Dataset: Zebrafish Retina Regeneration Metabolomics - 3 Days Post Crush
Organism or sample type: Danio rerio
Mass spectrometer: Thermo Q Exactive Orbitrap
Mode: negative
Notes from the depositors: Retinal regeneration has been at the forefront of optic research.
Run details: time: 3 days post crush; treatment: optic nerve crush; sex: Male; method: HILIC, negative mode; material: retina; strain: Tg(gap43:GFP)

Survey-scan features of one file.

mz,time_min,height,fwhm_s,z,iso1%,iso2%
309.088,5.52,1.0e6,6,-,-,-
749.083,5.52,9.8e5,4,-,-,-
250.022,5.52,9.7e5,4,-,-,-
374.037,5.52,9.0e5,4,-,-,-
319.047,5.52,8.3e5,6,-,-,-
196.028,5.52,8.2e5,5,-,-,-
874.098,5.52,8.1e5,4,1,27,28
194.906,5.52,7.9e5,5,-,-,-
306.087,5.52,6.4e5,5,-,-,-
248.072,5.52,4.9e5,5,-,-,-
134.894,5.52,4.9e5,4,-,-,-
278.982,5.52,4.8e5,5,-,-,-
194.032,5.52,4.4e5,6,-,-,-
165.019,5.52,4.3e5,5,-,-,-
205.922,5.52,4.1e5,5,-,-,-
447.130,5.52,4.0e5,4,-,-,-
999.112,5.52,4.0e5,4,-,-,-
298.024,5.52,3.6e5,5,-,-,-
117.928,5.52,3.3e5,5,-,-,-
185.012,5.52,3.3e5,6,-,-,-
250.019,5.52,3.1e5,4,-,-,-
147.029,5.52,3.0e5,6,-,-,-
626.063,5.52,3.0e5,4,-,-,-
751.078,5.52,2.7e5,4,-,-,-
217.083,5.52,2.7e5,4,-,-,-
283.999,5.52,2.4e5,4,-,-,-
224.933,5.52,2.2e5,4,-,-,-
81.952,5.52,2.1e5,5,-,-,-
283.008,5.52,2.0e5,4,-,-,-
143.034,5.52,2.0e5,8,-,-,-
303.052,5.52,1.7e5,3,-,-,-
187.080,5.52,1.6e5,9,-,-,-
379.146,5.52,1.5e5,4,-,-,-
111.946,5.52,1.4e5,4,-,-,-
225.928,5.52,1.4e5,4,-,-,-
87.721,5.52,1.3e5,9,-,-,-
281.997,5.52,1.2e5,6,-,-,-
118.040,5.54,1.3e6,6,-,-,-
149.054,5.54,8.9e5,10,-,-,-
287.995,5.54,6.0e5,6,-,-,-
116.034,5.54,5.8e5,5,-,-,-
221.053,5.54,5.4e5,6,-,-,-
279.033,5.54,5.1e5,4,-,-,-
322.115,5.54,4.3e5,5,-,-,-
173.081,5.54,4.2e5,4,-,-,-
122.975,5.54,3.0e5,4,-,-,-
152.002,5.54,2.4e5,4,-,-,-
185.022,5.54,1.9e5,4,-,-,-
166.062,5.54,1.6e5,8,-,-,-
223.050,5.54,1.5e5,6,-,-,-
93.972,5.54,1.5e5,5,-,-,-
203.020,5.54,1.4e5,5,-,-,-
178.037,5.54,1.3e5,5,-,-,-
253.014,5.54,1.3e5,4,-,-,-
85.028,5.54,1.1e5,9,-,-,-
155.071,5.54,1.1e5,18,-,-,-
87.720,5.54,1.0e5,8,-,-,-
297.973,5.56,8.2e5,3,-,-,-
117.018,5.56,8.2e5,4,-,-,-
113.023,5.56,5.4e5,6,-,-,-
87.044,5.56,4.3e5,4,-,-,-
270.093,5.56,4.2e5,8,-,-,-
364.093,5.56,4.1e5,4,-,-,-
123.901,5.56,3.8e5,4,-,-,-
521.034,5.56,3.6e5,6,-,-,-
84.008,5.56,2.1e5,5,-,-,-
145.013,5.56,2.0e5,6,-,-,-
90.018,5.56,1.5e5,5,-,-,-
125.898,5.56,1.3e5,6,-,-,-
245.098,5.58,2.2e6,12,-,-,-
123.047,5.58,1.9e6,12,-,-,-
167.065,5.58,1.7e6,12,-,-,-
179.056,5.58,1.5e6,6,-,-,-
105.037,5.58,1.0e6,5,-,-,-
184.072,5.58,8.5e5,6,-,-,-
74.023,5.58,6.0e5,6,-,-,-
239.077,5.58,4.9e5,5,-,-,-
136.051,5.58,4.2e5,7,-,-,-
231.082,5.58,3.3e5,5,-,-,-
161.045,5.58,2.9e5,9,-,-,-
191.994,5.58,2.2e5,5,-,-,-
244.094,5.58,1.6e5,8,-,-,-
97.040,5.58,1.3e5,6,-,-,-
203.056,5.58,1.3e5,7,-,-,-
198.074,5.59,1.4e6,12,-,-,-
320.998,5.59,1.2e6,3,-,-,-
403.001,5.59,7.6e5,5,-,-,-
238.994,5.59,4.7e5,8,-,-,-
485.004,5.59,4.5e5,9,-,-,-
230.047,5.59,1.7e5,10,-,-,-
253.031,5.61,1.4e6,10,-,-,-
417.038,5.61,8.8e5,10,-,-,-
305.013,5.61,6.9e5,6,-,-,-
244.114,5.61,6.6e5,4,-,-,-
362.082,5.61,2.1e5,10,-,-,-
500.044,5.61,1.8e5,8,-,-,-
82.002,5.63,1.5e6,8,-,-,-
112.985,5.63,9.6e5,8,-,-,-
116.971,5.63,5.2e5,8,-,-,-
97.026,5.63,4.0e5,6,-,-,-
276.992,5.63,3.6e5,7,-,-,-
87.714,5.63,3.6e5,5,-,-,-
209.999,5.63,2.6e5,5,-,-,-
118.968,5.63,2.2e5,7,-,-,-
113.992,5.63,2.2e5,7,-,-,-
87.714,5.63,1.7e5,7,-,-,-
141.960,5.63,1.7e5,7,-,-,-
87.719,5.63,1.3e5,16,-,-,-
619.021,5.65,2.0e6,6,1,18,-
127.996,5.65,1.9e6,6,-,-,-
961.050,5.65,1.7e6,6,1,32,-
701.025,5.65,1.0e6,6,1,27,-
70.338,5.65,8.0e5,6,-,-,-
155.032,5.65,7.2e5,7,-,-,-
920.048,5.65,6.5e5,5,-,-,-
783.028,5.65,5.9e5,6,-,-,-
358.996,5.65,4.8e5,5,-,-,-
76.256,5.65,4.5e5,6,-,-,-
756.042,5.65,4.5e5,6,-,-,-
79.450,5.65,4.3e5,6,-,-,-
127.003,5.65,3.3e5,7,-,-,-
96.757,5.65,2.8e5,6,-,-,-
865.031,5.65,2.6e5,5,-,-,-
745.051,5.65,1.9e5,9,-,-,-
897.506,5.65,1.9e5,4,-,-,-
203.032,5.65,1.7e5,7,-,-,-
70.450,5.65,1.5e5,5,-,-,-
125.992,5.65,1.5e5,7,-,-,-
225.111,5.65,1.5e5,8,-,-,-
140.008,5.66,4.4e5,5,-,-,-
87.711,5.66,3.4e5,4,-,-,-
183.063,5.66,3.2e5,7,-,-,-
194.988,5.66,3.0e5,6,-,-,-
91.879,5.66,2.5e5,6,-,-,-
280.078,5.66,2.5e5,12,-,-,-
79.449,5.66,2.1e5,6,-,-,-
463.013,5.66,1.3e5,8,-,-,-
128.004,5.68,2.1e6,6,-,-,-
223.026,5.68,8.0e5,6,-,-,-
218.110,5.68,6.0e5,10,-,-,-
172.030,5.68,5.8e5,13,-,-,-
167.020,5.68,4.5e5,3,-,-,-
87.716,5.68,3.0e5,6,-,-,-
481.984,5.68,2.6e5,8,-,-,-
299.007,5.68,2.4e5,15,-,-,-
381.010,5.68,1.2e5,14,-,-,-
101.060,5.70,7.4e5,13,-,-,-
196.059,5.70,7.3e5,9,-,-,-
360.066,5.70,2.8e5,4,-,-,-
174.016,5.70,2.5e5,4,-,-,-
789.452,5.70,1.6e5,5,-,-,-
335.034,5.72,1.1e6,12,-,-,-
499.041,5.72,5.5e5,12,-,-,-
313.105,5.72,4.6e5,6,-,-,-
141.027,5.72,4.2e5,4,-,-,-
581.044,5.72,3.4e5,12,-,-,-
663.048,5.72,2.1e5,4,-,-,-
278.063,5.72,1.7e5,6,-,-,-
185.043,5.72,1.4e5,5,-,-,-
180.087,5.73,2.0e6,4,-,-,-
308.087,5.73,1.2e6,4,-,-,-
119.016,5.73,7.7e5,7,-,-,-
179.038,5.73,7.3e5,5,-,-,-
390.090,5.73,3.1e5,4,-,-,-
317.977,5.73,2.2e5,28,-,-,-
147.946,5.73,1.8e5,21,-,-,-
173.031,5.73,1.3e5,4,-,-,-
114.055,5.75,1.8e6,9,1,5,-
157.011,5.75,7.9e5,13,-,-,-
143.991,5.75,6.8e5,8,-,-,-
129.055,5.75,4.8e5,29,-,-,-
227.059,5.75,2.2e5,7,-,-,-
158.988,5.75,2.1e5,17,-,-,-
207.051,5.75,1.7e5,5,-,-,-
190.035,5.75,1.6e5,21,-,-,-
263.098,5.75,1.5e5,4,-,-,-
170.091,5.75,1.2e5,7,-,-,-
136.107,5.77,2.2e6,22,-,-,-
102.055,5.77,3.4e5,4,-,-,-
275.109,5.77,2.9e5,7,-,-,-
119.975,5.77,1.9e5,20,-,-,-
226.070,5.77,1.8e5,5,-,-,-
112.987,5.77,1.4e5,23,-,-,-
173.056,5.79,7.8e5,4,-,-,-
187.022,5.79,1.4e5,4,-,-,-
174.954,5.79,1.3e5,8,-,-,-
237.062,5.79,1.2e5,6,-,-,-
99.008,5.82,7.8e5,3,-,-,-
305.082,5.82,1.3e5,4,-,-,-
201.997,5.84,2.0e6,4,-,-,-
73.028,5.84,1.9e6,4,-,-,-
199.022,5.84,7.8e5,4,-,-,-
221.004,5.84,7.8e5,4,-,-,-
309.047,5.84,7.4e5,4,-,-,-
229.033,5.84,6.5e5,4,-,-,-
303.008,5.84,3.2e5,4,-,-,-
139.000,5.84,3.1e5,4,-,-,-
123.901,5.84,2.2e5,20,-,-,-
174.040,5.86,1.1e6,6,1,6,-
208.073,5.86,6.4e5,5,1,10,-
